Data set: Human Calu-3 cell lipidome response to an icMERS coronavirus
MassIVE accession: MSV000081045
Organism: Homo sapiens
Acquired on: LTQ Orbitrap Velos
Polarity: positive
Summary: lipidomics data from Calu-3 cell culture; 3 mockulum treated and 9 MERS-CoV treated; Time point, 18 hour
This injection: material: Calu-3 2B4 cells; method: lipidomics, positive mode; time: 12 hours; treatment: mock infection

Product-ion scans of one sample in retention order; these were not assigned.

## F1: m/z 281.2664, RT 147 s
(97.0940 : 5)
(109.0558 : 5)
(123.1214 : 11)
(134.9653 : 5)
(139.0354 : 5)
(149.0713 : 5)
(191.1258 : 5)
(198.1925 : 12)
(207.1961 : 6)
(212.2025 : 5)
(221.0994 : 6)
(240.0198 : 5)
(245.1700 : 9)
(246.2374 : 53)
(247.2993 : 63)
(263.1720 : 41)
(264.2599 : 100)
(265.2510 : 85)

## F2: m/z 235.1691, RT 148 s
(107.0548 : 7)
(121.0243 : 10)
(175.2069 : 36)
(176.0000 : 9)
(193.1765 : 42)
(193.9639 : 14)
(195.0078 : 12)
(199.0974 : 14)
(207.1941 : 18)
(217.1955 : 100)
(218.1765 : 15)

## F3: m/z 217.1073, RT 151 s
(111.1030 : 12)
(155.1447 : 67)
(157.1312 : 8)
(158.0433 : 23)
(173.0837 : 52)
(175.1710 : 4)
(175.9980 : 100)
(189.1987 : 4)
(194.0988 : 5)
(199.1499 : 84)

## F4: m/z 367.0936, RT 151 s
(233.1818 : 6)
(268.8883 : 5)
(282.8433 : 5)
(285.3468 : 6)
(286.9354 : 6)
(307.1526 : 16)
(308.9945 : 100)
(325.4010 : 4)
(331.2998 : 4)
(332.1751 : 4)
(340.1255 : 28)
(343.7019 : 4)
(349.2371 : 28)
(350.3713 : 8)

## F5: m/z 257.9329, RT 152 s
(97.0326 : 32)
(165.1904 : 9)
(170.1380 : 16)
(171.1887 : 12)
(175.0933 : 9)
(199.0915 : 35)
(200.0517 : 13)
(201.2563 : 12)
(210.0033 : 13)
(213.9687 : 14)
(216.0096 : 19)
(216.9294 : 80)
(217.8186 : 23)
(228.2701 : 13)
(230.9619 : 12)
(233.8987 : 22)
(240.3037 : 43)
(241.1643 : 100)

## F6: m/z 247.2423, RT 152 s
(109.0699 : 13)
(121.1269 : 50)
(123.0971 : 33)
(124.0937 : 45)
(133.0845 : 11)
(135.1182 : 100)
(137.1310 : 38)
(149.1060 : 90)
(163.2079 : 48)
(165.2002 : 52)
(177.2166 : 82)
(189.2119 : 11)
(191.2224 : 41)
(191.8319 : 14)
(205.1294 : 26)
(229.1204 : 56)
(230.0283 : 13)
(230.9703 : 17)

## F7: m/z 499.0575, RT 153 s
(247.1757 : 10)
(290.3220 : 14)
(328.0046 : 8)
(366.2088 : 15)
(401.1540 : 12)
(416.9686 : 17)
(419.2901 : 11)
(432.9529 : 19)
(439.0063 : 29)
(439.8314 : 13)
(441.2506 : 21)
(455.0491 : 29)
(456.8547 : 18)
(472.8456 : 8)
(473.7898 : 11)
(480.9899 : 100)
(482.1606 : 10)
(490.4682 : 17)

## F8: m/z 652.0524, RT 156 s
(368.9923 : 14)
(448.9660 : 100)
(458.3321 : 4)
(494.9146 : 6)
(522.0521 : 8)
(547.2620 : 5)
(579.3656 : 9)
(589.5294 : 5)
(591.9578 : 5)
(592.6857 : 5)
(596.1954 : 6)
(608.2725 : 8)
(633.8513 : 22)
(635.2378 : 37)
(639.1683 : 15)

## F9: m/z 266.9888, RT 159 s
(80.0263 : 5)
(123.0682 : 11)
(125.1118 : 6)
(135.9525 : 26)
(141.0590 : 5)
(142.1033 : 7)
(161.1922 : 6)
(169.1012 : 13)
(189.1440 : 7)
(191.1516 : 6)
(196.9638 : 7)
(208.1344 : 9)
(211.2176 : 9)
(221.0816 : 8)
(225.9822 : 9)
(231.2522 : 15)
(249.2775 : 100)
(250.2348 : 9)

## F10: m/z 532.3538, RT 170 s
(319.1102 : 4)
(375.1726 : 100)
(431.2348 : 87)
(487.2979 : 32)
(532.3553 : 5)

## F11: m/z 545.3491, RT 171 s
(351.2866 : 6)
(425.6719 : 5)
(439.2380 : 5)
(468.2568 : 5)
(481.6890 : 5)
(485.0934 : 5)
(489.4982 : 5)
(491.6591 : 7)
(498.9249 : 5)
(500.4195 : 12)
(501.4741 : 7)
(510.3871 : 7)
(513.1763 : 6)
(521.4396 : 5)
(527.4394 : 100)
(528.5491 : 24)
(533.7875 : 13)
(536.6872 : 67)

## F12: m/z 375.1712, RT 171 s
(263.0472 : 47)
(319.1097 : 100)
(375.1727 : 57)

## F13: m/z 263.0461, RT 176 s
(95.0525 : 5)
(123.1306 : 8)
(127.0683 : 6)
(135.1509 : 4)
(149.1176 : 9)
(161.2083 : 4)
(163.1393 : 6)
(175.2200 : 4)
(177.1721 : 7)
(189.2079 : 5)
(203.1629 : 7)
(204.1913 : 7)
(205.1152 : 5)
(217.1711 : 15)
(227.1704 : 5)
(235.2106 : 17)
(245.2774 : 100)
(246.1516 : 8)

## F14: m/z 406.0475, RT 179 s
(220.1085 : 4)
(292.2021 : 2)
(304.1658 : 41)
(322.1765 : 26)
(358.0274 : 3)
(375.0375 : 2)
(376.0380 : 5)
(406.0488 : 100)

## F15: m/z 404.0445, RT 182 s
(271.2167 : 10)
(323.2702 : 13)
(325.2684 : 12)
(329.2315 : 13)
(341.2973 : 35)
(343.2450 : 14)
(344.3074 : 11)
(347.1024 : 93)
(348.2544 : 19)
(357.2289 : 8)
(359.3484 : 20)
(369.3060 : 36)
(374.1821 : 9)
(375.0896 : 8)
(376.2467 : 10)
(385.2909 : 40)
(386.2614 : 100)
(387.2157 : 86)

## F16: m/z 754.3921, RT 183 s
(268.0945 : 100)
(392.3098 : 9)
(393.3915 : 8)
(613.6893 : 8)
(655.4765 : 8)
(687.6361 : 5)
(698.4017 : 4)
(710.4511 : 5)
(715.4116 : 5)
(718.4813 : 6)
(719.5380 : 22)
(735.8251 : 6)
(736.8679 : 33)
(737.5947 : 73)
(743.2371 : 6)
(746.2072 : 5)

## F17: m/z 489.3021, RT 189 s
(376.2591 : 9)
(377.2313 : 13)
(432.3607 : 32)
(433.3032 : 100)
(471.3978 : 4)
(480.7957 : 8)

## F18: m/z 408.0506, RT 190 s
(97.0835 : 9)
(98.9575 : 13)
(123.0879 : 14)
(157.1124 : 10)
(287.1809 : 8)
(304.1430 : 38)
(305.1935 : 100)
(306.2139 : 23)
(311.2259 : 8)
(327.1837 : 15)
(334.2932 : 14)
(345.2968 : 34)
(373.3025 : 10)
(389.3231 : 30)
(390.3458 : 51)
(391.3757 : 27)
(398.9563 : 29)
(399.8726 : 12)

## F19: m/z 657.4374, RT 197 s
(493.1407 : 22)
(509.1896 : 4)
(574.5253 : 9)
(575.1725 : 100)
(576.1771 : 25)
(601.3173 : 9)

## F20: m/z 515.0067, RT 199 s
(104.9922 : 30)
(186.9954 : 100)
(268.9986 : 47)

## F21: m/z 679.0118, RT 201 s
(363.2336 : 16)
(455.4185 : 23)
(546.4348 : 18)
(594.4700 : 19)
(613.0673 : 23)
(616.4271 : 19)
(621.1622 : 42)
(622.1473 : 18)
(623.3509 : 23)
(626.5957 : 24)
(635.0889 : 25)
(646.9687 : 24)
(648.3169 : 24)
(652.5779 : 15)
(657.2703 : 36)
(660.9188 : 45)
(661.8676 : 100)
(662.7655 : 19)

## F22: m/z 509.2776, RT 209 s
(164.8513 : 21)
(323.2773 : 26)
(369.1133 : 21)
(420.7161 : 41)
(429.0377 : 24)
(439.0154 : 26)
(448.9654 : 40)
(453.3167 : 87)
(454.2966 : 25)
(464.9253 : 29)
(473.0470 : 22)
(478.7632 : 22)
(486.8168 : 24)
(489.0631 : 23)
(489.9463 : 24)
(491.3084 : 100)
(491.9636 : 94)
(500.8804 : 95)

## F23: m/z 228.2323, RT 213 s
(100.0003 : 19)
(102.1162 : 9)
(114.0028 : 11)
(116.1094 : 16)
(125.9935 : 10)
(153.0862 : 9)
(155.0719 : 42)
(165.1684 : 20)
(170.1781 : 8)
(186.1885 : 7)
(192.1841 : 7)
(210.2564 : 100)
(211.1523 : 83)

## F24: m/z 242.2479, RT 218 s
(57.9960 : 7)
(95.0927 : 16)
(102.0552 : 25)
(122.1590 : 9)
(123.0391 : 11)
(126.0778 : 8)
(144.1885 : 15)
(155.1333 : 17)
(162.8427 : 8)
(170.0385 : 14)
(185.0416 : 9)
(189.2198 : 19)
(197.0933 : 46)
(199.9351 : 15)
(200.9111 : 27)
(224.0619 : 59)
(225.1337 : 100)
(228.9911 : 8)

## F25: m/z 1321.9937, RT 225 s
(171.0320 : 5)
(172.0886 : 7)
(218.1091 : 5)
(223.9441 : 5)
(324.7940 : 5)
(371.0208 : 6)
(587.1136 : 5)
(597.1125 : 5)
(836.1879 : 6)
(936.8815 : 5)
(1189.9786 : 10)
(1208.9603 : 6)
(1321.9825 : 100)

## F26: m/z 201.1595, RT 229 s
(57.9929 : 7)
(74.0270 : 100)
(102.0158 : 15)
(111.0531 : 5)
(123.0972 : 13)
(127.9551 : 4)
(138.0954 : 66)
(145.1013 : 7)
(153.0324 : 9)
(156.1292 : 49)
(168.1269 : 29)
(171.0465 : 64)
(173.1337 : 12)
(183.1035 : 28)
(184.1141 : 14)

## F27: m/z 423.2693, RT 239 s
(171.1813 : 10)
(197.0769 : 10)
(223.2076 : 13)
(283.1734 : 22)
(322.2532 : 14)
(329.3396 : 18)
(332.1331 : 12)
(347.3241 : 41)
(361.9033 : 10)
(363.1751 : 31)
(365.2659 : 100)
(366.2884 : 17)
(378.4115 : 13)
(379.4099 : 14)
(387.4783 : 10)
(405.2087 : 99)
(406.0231 : 18)
(414.9019 : 41)

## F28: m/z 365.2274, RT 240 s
(156.0458 : 20)
(174.1604 : 88)
(177.1276 : 8)
(185.1244 : 18)
(189.2321 : 9)
(226.0811 : 10)
(226.9874 : 9)
(232.2661 : 19)
(250.9711 : 9)
(265.0735 : 13)
(277.2722 : 26)
(302.1304 : 11)
(307.0464 : 39)
(312.1874 : 17)
(321.1640 : 30)
(334.2248 : 17)
(337.0454 : 8)
(347.1351 : 100)

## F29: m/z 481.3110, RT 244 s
(122.9975 : 5)
(157.1158 : 11)
(215.1383 : 4)
(353.2581 : 5)
(369.2577 : 13)
(387.2130 : 24)
(405.3326 : 16)
(423.2742 : 20)
(463.4115 : 22)
(464.2776 : 18)
(464.9856 : 7)
(472.9775 : 100)

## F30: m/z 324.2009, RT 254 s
(97.1244 : 50)
(108.9389 : 52)
(157.1607 : 50)
(225.0828 : 50)
(267.1213 : 100)
(289.1771 : 93)
(306.2516 : 79)
(310.7170 : 60)

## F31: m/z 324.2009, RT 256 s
(99.0546 : 6)
(181.1613 : 11)
(193.1908 : 28)
(205.1787 : 6)
(207.1046 : 7)
(221.1452 : 6)
(237.1069 : 27)
(238.2361 : 7)
(251.2150 : 21)
(252.1123 : 8)
(253.2448 : 11)
(265.1982 : 22)
(266.2430 : 23)
(267.1850 : 19)
(289.3481 : 25)
(294.2097 : 6)
(306.3137 : 100)
(307.2865 : 66)

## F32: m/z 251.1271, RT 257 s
(123.0805 : 9)
(149.0597 : 40)
(193.0836 : 11)
(205.1224 : 63)
(233.1172 : 100)
(251.1258 : 54)

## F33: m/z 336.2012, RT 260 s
(115.0775 : 16)
(136.0611 : 27)
(144.9144 : 22)
(204.1242 : 100)
(205.0950 : 22)

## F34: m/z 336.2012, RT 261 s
(101.0776 : 9)
(105.0868 : 8)
(123.0538 : 45)
(157.1034 : 9)
(165.0128 : 11)
(204.1353 : 55)
(246.1082 : 10)
(248.1652 : 9)
(277.2415 : 23)
(283.0976 : 10)
(291.1877 : 13)
(294.1108 : 11)
(300.2732 : 13)
(301.2179 : 30)
(304.2235 : 10)
(308.1681 : 20)
(318.1567 : 100)
(319.0886 : 75)

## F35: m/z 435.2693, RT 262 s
(187.0847 : 16)
(295.0740 : 82)
(302.1225 : 11)
(321.0456 : 22)
(323.1235 : 52)
(359.2671 : 20)
(375.1906 : 13)
(376.0979 : 10)
(377.2749 : 67)
(379.2437 : 12)
(382.3813 : 13)
(390.8658 : 24)
(403.3217 : 15)
(405.2280 : 11)
(417.2740 : 100)
(418.2472 : 36)
(419.2762 : 11)
(427.0610 : 40)

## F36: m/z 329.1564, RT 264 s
(122.9401 : 13)
(136.9779 : 26)
(138.0580 : 4)
(138.9501 : 7)
(181.0222 : 20)
(182.9906 : 24)
(195.0162 : 26)
(197.0236 : 51)
(211.1419 : 5)
(239.0345 : 5)
(252.9724 : 7)
(255.0932 : 100)
(269.1056 : 14)
(311.1730 : 7)

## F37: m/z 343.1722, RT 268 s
(122.9728 : 14)
(137.0599 : 12)
(181.0293 : 10)
(183.0190 : 8)
(195.1304 : 20)
(197.1016 : 18)
(211.0954 : 17)
(237.0569 : 4)
(255.1593 : 100)
(269.2382 : 21)
(311.3110 : 4)
(325.1643 : 9)
(326.2996 : 7)

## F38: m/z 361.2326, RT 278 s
(170.0166 : 9)
(174.1292 : 12)
(221.1219 : 12)
(251.1697 : 11)
(255.1266 : 9)
(264.0952 : 19)
(271.0323 : 16)
(273.0342 : 8)
(287.1900 : 13)
(297.0995 : 13)
(301.1430 : 26)
(303.2975 : 10)
(305.1160 : 15)
(315.2283 : 9)
(316.2253 : 12)
(325.2910 : 15)
(343.1789 : 100)
(344.2915 : 42)

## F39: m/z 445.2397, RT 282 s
(123.0161 : 5)
(136.9499 : 16)
(180.9929 : 33)
(182.9479 : 9)
(195.0125 : 77)
(196.9990 : 8)
(237.0792 : 9)
(239.0575 : 13)
(253.0932 : 62)
(255.0865 : 10)
(295.1421 : 7)
(311.1539 : 39)
(313.1707 : 53)
(327.1578 : 6)
(371.2064 : 100)
(385.2563 : 45)
(427.1836 : 7)
(429.1668 : 19)

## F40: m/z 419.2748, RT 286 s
(85.0851 : 28)
(127.1375 : 38)
(263.2734 : 17)
(275.2257 : 76)
(292.2078 : 21)
(293.2081 : 29)
(327.3414 : 17)
(334.3348 : 24)
(357.1824 : 17)
(359.0093 : 58)
(361.2365 : 71)
(363.3118 : 25)
(373.8983 : 36)
(374.9669 : 17)
(376.7990 : 28)
(387.1945 : 26)
(401.1700 : 100)
(402.3004 : 42)

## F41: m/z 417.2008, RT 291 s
(195.1508 : 12)
(197.1382 : 11)
(255.1983 : 19)
(328.2818 : 15)
(329.2194 : 47)
(343.3676 : 15)
(354.2031 : 13)
(355.1075 : 14)
(357.1044 : 21)
(359.1995 : 18)
(361.1360 : 16)
(373.2974 : 17)
(381.1701 : 18)
(385.3254 : 19)
(398.6961 : 26)
(399.3957 : 100)
(400.2359 : 33)
(408.3933 : 11)

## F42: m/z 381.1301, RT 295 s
(123.0345 : 3)
(192.9748 : 4)
(209.0050 : 3)
(233.1314 : 4)
(249.1659 : 4)
(250.0428 : 3)
(251.1729 : 3)
(263.3025 : 3)
(281.0790 : 3)
(293.2712 : 6)
(305.1688 : 2)
(307.1358 : 8)
(321.1765 : 23)
(323.1987 : 5)
(334.2833 : 3)
(349.2176 : 4)
(363.3173 : 22)
(381.1273 : 100)

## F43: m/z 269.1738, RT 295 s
(95.0854 : 20)
(105.0333 : 10)
(109.1011 : 26)
(123.1167 : 31)
(135.0805 : 9)
(137.0961 : 9)
(139.0754 : 13)
(151.1481 : 10)
(153.0910 : 20)
(163.1482 : 26)
(165.1638 : 45)
(181.0858 : 13)
(195.0999 : 17)
(205.1586 : 12)
(209.1538 : 36)
(233.1536 : 14)
(251.1633 : 18)
(269.1719 : 100)

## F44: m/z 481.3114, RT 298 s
(97.0646 : 67)
(98.0455 : 27)
(99.0437 : 61)
(101.0602 : 56)
(123.0807 : 100)
(137.0954 : 34)
(157.0866 : 58)
(215.1269 : 57)
(237.8649 : 31)
(309.8482 : 36)
(367.3159 : 35)
(426.9293 : 35)

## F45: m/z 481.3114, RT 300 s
(121.0733 : 4)
(123.0881 : 6)
(157.0198 : 19)
(181.1322 : 11)
(197.1426 : 5)
(215.1613 : 16)
(353.3765 : 6)
(369.2621 : 23)
(371.3471 : 7)
(387.2584 : 45)
(404.2682 : 6)
(405.2716 : 100)
(407.3457 : 8)
(421.4363 : 9)
(423.2877 : 64)
(463.4311 : 19)
(464.4202 : 6)
(472.4709 : 4)

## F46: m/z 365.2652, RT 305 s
(174.1681 : 6)
(179.1070 : 4)
(251.2036 : 7)
(277.2218 : 7)
(291.2432 : 8)
(305.2414 : 11)
(307.2495 : 12)
(319.2328 : 7)
(320.2166 : 100)
(347.2745 : 25)
(348.3124 : 13)
(365.2681 : 18)

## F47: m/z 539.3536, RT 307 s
(122.9902 : 31)
(137.0800 : 5)
(157.0339 : 13)
(181.1589 : 30)
(197.1239 : 5)
(215.0427 : 76)
(237.1186 : 4)
(309.2690 : 4)
(407.3897 : 4)
(409.3950 : 12)
(411.4070 : 6)
(427.2912 : 12)
(429.4394 : 6)
(445.3313 : 55)
(463.2617 : 100)
(481.3694 : 28)
(521.3763 : 16)
(522.2825 : 10)

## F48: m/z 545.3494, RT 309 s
(195.1264 : 24)
(237.0461 : 30)
(295.2917 : 47)
(353.3643 : 41)
(355.2704 : 28)
(412.6685 : 27)
(413.2990 : 31)
(425.3990 : 37)
(429.3111 : 24)
(442.6693 : 24)
(471.3958 : 57)
(478.2536 : 23)
(485.3638 : 57)
(487.1410 : 28)
(501.0213 : 34)
(527.7007 : 89)
(528.4656 : 100)
(536.7606 : 60)

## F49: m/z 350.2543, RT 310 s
(194.2111 : 6)
(208.9932 : 5)
(221.9512 : 5)
(266.1106 : 7)
(290.1606 : 11)
(291.3559 : 7)
(292.1970 : 100)
(293.2103 : 7)
(305.2295 : 6)
(315.2864 : 5)
(332.1872 : 47)
(333.2982 : 17)

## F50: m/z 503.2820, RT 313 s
(137.0571 : 10)
(139.0731 : 12)
(179.1044 : 10)
(181.0835 : 41)
(195.0992 : 83)
(197.1150 : 18)
(239.1253 : 42)
(253.1411 : 100)
(255.1568 : 19)
(297.1674 : 33)
(311.1829 : 92)
(313.1985 : 15)
(355.2098 : 20)
(369.2252 : 30)
(371.2126 : 36)
(429.2464 : 57)
(443.2974 : 38)
(503.2779 : 85)

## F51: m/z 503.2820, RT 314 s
(136.9399 : 8)
(181.0488 : 18)
(195.1017 : 52)
(197.0834 : 11)
(239.1786 : 21)
(253.1066 : 63)
(255.1139 : 14)
(297.1791 : 12)
(311.1946 : 67)
(313.1870 : 13)
(365.2876 : 10)
(369.2997 : 36)
(371.2087 : 67)
(383.2801 : 11)
(385.3210 : 8)
(429.2783 : 100)
(443.3424 : 56)
(485.3546 : 12)

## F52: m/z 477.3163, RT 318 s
(229.1662 : 16)
(251.1672 : 17)
(287.2430 : 16)
(343.1158 : 14)
(349.1684 : 36)
(365.3345 : 28)
(367.1957 : 36)
(378.3491 : 55)
(383.2558 : 27)
(389.2776 : 13)
(401.2445 : 72)
(417.2499 : 19)
(418.5074 : 18)
(419.3011 : 77)
(428.7586 : 15)
(459.4739 : 100)
(460.3981 : 43)
(468.8097 : 25)

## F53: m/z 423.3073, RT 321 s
(123.0526 : 7)
(139.1011 : 6)
(213.0919 : 13)
(215.0718 : 15)
(251.2040 : 7)
(253.0342 : 7)
(292.3134 : 8)
(323.2201 : 6)
(329.2642 : 10)
(335.2961 : 14)
(347.1986 : 100)
(349.3061 : 9)
(363.1427 : 21)
(364.4293 : 14)
(365.2874 : 82)
(378.2895 : 57)
(405.2886 : 39)
(414.7092 : 8)

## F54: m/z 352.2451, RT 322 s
(194.0569 : 11)
(221.1745 : 7)
(235.0735 : 7)
(236.2080 : 7)
(249.1516 : 6)
(252.2734 : 6)
(270.1350 : 6)
(279.2299 : 9)
(292.2486 : 11)
(293.1785 : 16)
(294.2539 : 21)
(295.2351 : 17)
(306.2942 : 13)
(307.2823 : 13)
(320.3078 : 10)
(334.2567 : 100)
(335.2248 : 87)
(336.3934 : 9)

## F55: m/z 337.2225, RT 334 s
(277.2597 : 4)
(279.1409 : 7)
(292.1750 : 100)
(319.2055 : 17)
(320.2391 : 17)
(337.2270 : 5)

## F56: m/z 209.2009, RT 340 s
(112.9542 : 6)
(123.0078 : 24)
(133.0397 : 5)
(135.1102 : 10)
(148.9897 : 29)
(151.0760 : 11)
(163.0910 : 8)
(167.0771 : 8)
(173.1305 : 6)
(181.1588 : 6)
(191.0682 : 100)

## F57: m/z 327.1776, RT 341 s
(98.9839 : 31)
(123.0416 : 11)
(137.0568 : 5)
(140.1433 : 7)
(174.9919 : 6)
(177.0886 : 23)
(179.1043 : 4)
(181.0834 : 6)
(195.0991 : 19)
(211.0945 : 5)
(217.1201 : 5)
(221.1148 : 15)
(235.1307 : 10)
(239.1258 : 6)
(253.1411 : 63)
(267.1565 : 4)
(295.1513 : 7)
(327.1783 : 100)

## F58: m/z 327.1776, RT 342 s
(122.9863 : 25)
(137.0306 : 19)
(177.0240 : 69)
(181.0420 : 16)
(195.0584 : 75)
(211.1184 : 14)
(217.1768 : 15)
(221.1148 : 18)
(235.1243 : 37)
(239.1332 : 25)
(250.9555 : 61)
(253.1152 : 100)
(255.1562 : 11)
(267.1243 : 43)
(291.2811 : 11)
(295.2134 : 30)
(309.1974 : 65)
(310.1436 : 10)

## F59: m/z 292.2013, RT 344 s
(170.0358 : 16)
(209.0906 : 100)
(218.1297 : 12)
(239.1765 : 6)
(257.2508 : 32)
(274.1799 : 79)
(275.1719 : 70)

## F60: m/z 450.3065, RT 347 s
(155.1802 : 6)
(177.1633 : 4)
(292.2856 : 8)
(320.2477 : 5)
(338.3487 : 5)
(369.0244 : 4)
(373.3569 : 4)
(374.3028 : 5)
(390.2187 : 6)
(391.3686 : 10)
(392.2263 : 100)
(393.1746 : 15)
(394.0872 : 9)
(415.1848 : 6)
(431.2505 : 6)
(432.3253 : 21)
(433.2751 : 26)
(441.8843 : 23)

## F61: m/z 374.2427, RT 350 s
(263.1268 : 4)
(291.2393 : 19)
(292.2228 : 5)
(319.1328 : 100)
(329.1885 : 4)
(356.2366 : 15)
(357.1668 : 15)
(365.4481 : 5)

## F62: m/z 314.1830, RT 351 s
(128.0582 : 61)
(129.1263 : 21)
(140.0712 : 23)
(186.1718 : 40)
(187.1857 : 34)
(198.0557 : 19)
(200.0860 : 11)
(216.1314 : 12)
(239.0519 : 10)
(240.1000 : 16)
(254.2759 : 46)
(255.1618 : 17)
(257.1949 : 11)
(278.0382 : 15)
(279.2655 : 19)
(286.2738 : 12)
(296.1848 : 100)
(297.1732 : 90)

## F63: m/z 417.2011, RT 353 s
(126.0628 : 8)
(134.9550 : 8)
(179.0960 : 8)
(223.1451 : 8)
(263.1909 : 8)
(284.3091 : 16)
(285.2813 : 11)
(343.3427 : 14)
(356.2525 : 11)
(357.2784 : 20)
(359.2517 : 13)
(371.2323 : 8)
(372.2634 : 27)
(373.2946 : 14)
(385.3530 : 17)
(387.3908 : 8)
(399.2983 : 100)
(400.3220 : 23)

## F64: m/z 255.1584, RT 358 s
(99.1153 : 39)
(123.0280 : 17)
(137.0770 : 16)
(139.1696 : 9)
(140.1003 : 30)
(141.1062 : 7)
(154.0590 : 17)
(155.1428 : 23)
(181.0930 : 16)
(194.1147 : 12)
(195.0960 : 50)
(197.0930 : 11)
(199.1572 : 8)
(209.2056 : 7)
(219.2205 : 16)
(227.1353 : 6)
(237.1459 : 100)
(238.1504 : 40)

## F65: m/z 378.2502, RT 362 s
(292.2019 : 42)
(304.2021 : 4)
(332.2335 : 5)
(360.2283 : 100)

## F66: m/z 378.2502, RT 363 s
(292.2137 : 100)
(360.2671 : 72)
(361.1878 : 14)

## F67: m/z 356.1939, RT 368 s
(169.0618 : 1)
(243.0571 : 8)
(272.0984 : 2)
(282.0824 : 1)
(300.1722 : 1)
(338.1471 : 1)
(352.7716 : 1)
(356.1927 : 100)

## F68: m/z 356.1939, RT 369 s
(184.2211 : 7)
(243.0425 : 76)
(252.2747 : 7)
(255.3026 : 14)
(258.2574 : 14)
(272.2097 : 8)
(282.1765 : 13)
(296.0145 : 19)
(297.1255 : 15)
(298.2470 : 25)
(299.3116 : 10)
(300.2903 : 31)
(310.1366 : 14)
(311.3490 : 8)
(324.2668 : 12)
(325.1843 : 8)
(338.2725 : 100)
(339.2454 : 58)

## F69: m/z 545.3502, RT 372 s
(195.0615 : 27)
(237.1531 : 49)
(253.1301 : 19)
(295.0500 : 78)
(311.2412 : 26)
(353.1973 : 70)
(369.2388 : 61)
(411.3659 : 31)
(413.3037 : 34)
(425.3215 : 53)
(429.2993 : 100)
(469.4022 : 23)
(471.3538 : 99)
(485.1559 : 71)
(487.3586 : 35)
(527.2278 : 80)
(527.9955 : 39)
(545.3480 : 51)

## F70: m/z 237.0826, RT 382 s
(115.0142 : 17)
(179.0611 : 8)
(195.0189 : 47)
(219.1348 : 100)

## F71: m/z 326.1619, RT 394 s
(207.1862 : 6)
(219.0771 : 33)
(225.1882 : 7)
(239.1891 : 8)
(243.0557 : 38)
(252.2091 : 7)
(255.1723 : 5)
(266.0738 : 7)
(267.2384 : 9)
(268.2118 : 7)
(280.3141 : 8)
(281.2455 : 12)
(291.2720 : 13)
(294.2154 : 10)
(298.2415 : 13)
(307.3066 : 13)
(308.2223 : 100)
(309.2489 : 57)

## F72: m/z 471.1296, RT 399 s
(195.0535 : 82)
(223.0748 : 15)
(281.1861 : 33)
(338.2321 : 18)
(339.1887 : 47)
(352.2932 : 16)
(353.2774 : 19)
(355.2672 : 23)
(372.1941 : 33)
(395.1673 : 20)
(397.3167 : 50)
(409.4537 : 18)
(411.2491 : 99)
(413.3756 : 65)
(439.2648 : 21)
(452.2598 : 42)
(453.3353 : 100)
(454.3076 : 53)

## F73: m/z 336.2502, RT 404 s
(252.2339 : 21)
(278.3405 : 10)
(308.2683 : 4)
(318.2673 : 100)
(319.3033 : 8)

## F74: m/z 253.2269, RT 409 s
(122.9816 : 7)
(153.0137 : 5)
(177.0739 : 6)
(193.0493 : 10)
(195.0507 : 16)
(197.0091 : 11)
(207.0968 : 6)
(209.1178 : 4)
(210.9962 : 12)
(217.1184 : 26)
(225.0955 : 15)
(235.1447 : 100)
(236.1572 : 9)
